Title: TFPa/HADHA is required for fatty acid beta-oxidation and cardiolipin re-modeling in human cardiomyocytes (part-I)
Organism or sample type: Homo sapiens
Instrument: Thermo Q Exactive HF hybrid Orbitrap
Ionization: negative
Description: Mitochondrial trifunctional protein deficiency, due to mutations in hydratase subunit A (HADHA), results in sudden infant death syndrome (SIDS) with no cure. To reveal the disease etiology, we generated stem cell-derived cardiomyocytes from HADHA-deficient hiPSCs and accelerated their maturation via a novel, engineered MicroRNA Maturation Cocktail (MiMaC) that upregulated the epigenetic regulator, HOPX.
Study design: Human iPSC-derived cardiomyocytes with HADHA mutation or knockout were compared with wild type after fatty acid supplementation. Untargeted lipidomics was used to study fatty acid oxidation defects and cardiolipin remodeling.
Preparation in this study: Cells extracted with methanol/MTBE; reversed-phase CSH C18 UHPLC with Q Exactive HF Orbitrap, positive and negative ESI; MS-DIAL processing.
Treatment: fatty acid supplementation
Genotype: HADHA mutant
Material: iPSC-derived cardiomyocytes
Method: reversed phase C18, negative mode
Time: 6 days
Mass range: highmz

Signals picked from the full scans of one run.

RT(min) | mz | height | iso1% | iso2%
5.19 | 1297.8356 | 3.2e4 | 87 | -
5.19 | 1577.0953 | 2.5e4 | - | -
5.19 | 1617.0850 | 2.3e4 | - | -
5.19 | 1621.1926 | 2.1e4 | - | -
5.19 | 1479.9758 | 1.9e4 | - | -
5.19 | 1519.0526 | 1.7e4 | - | -
5.20 | 1509.1014 | 9.4e4 | - | -
5.20 | 1562.0801 | 6.6e4 | - | -
5.20 | 1560.0632 | 3.4e4 | 73 | -
5.20 | 1661.0921 | 3.4e4 | 100 | -
5.20 | 1537.0668 | 2.9e4 | - | -
5.20 | 1586.0711 | 2.6e4 | 78 | -
5.21 | 1481.0771 | 5.4e4 | 90 | -
5.21 | 1486.0248 | 3.4e4 | 100 | -
5.21 | 1276.0188 | 9.0e4 | 84 | 47
5.21 | 1343.8162 | 5.1e4 | 80 | 31
5.21 | 1266.8267 | 2.0e4 | - | -
5.21 | 1738.2160 | 1.5e4 | - | -
5.22 | 1445.8187 | 9.1e4 | - | -
5.22 | 1543.9989 | 6.0e4 | 108 | 45
5.22 | 1440.0847 | 5.8e4 | - | -
5.22 | 1598.1182 | 4.9e4 | - | -
5.22 | 1438.0271 | 4.9e4 | 85 | -
5.22 | 1550.0059 | 4.7e4 | 87 | 44
5.22 | 1447.8260 | 4.0e4 | - | -
5.22 | 1426.0340 | 3.1e4 | 44 | -
5.22 | 1717.1888 | 2.7e4 | - | -
5.22 | 1293.8676 | 2.7e4 | - | -
5.22 | 1716.6853 | 2.7e4 | - | -
5.22 | 1277.8137 | 2.7e4 | 92 | -
5.22 | 1400.0193 | 2.7e4 | - | -
5.22 | 1626.9447 | 2.5e4 | - | -
5.22 | 1295.8700 | 1.7e4 | - | -
5.22 | 1290.8224 | 1.6e4 | 60 | 56
5.22 | 1436.0956 | 1.5e4 | 127 | -
5.22 | 1441.0890 | 9.6e4 | - | -
5.22 | 1336.9171 | 6.7e4 | 44 | -
5.22 | 1246.8585 | 5.4e4 | - | -
5.22 | 1614.1759 | 5.1e4 | - | -
5.22 | 1448.2525 | 4.3e4 | - | -
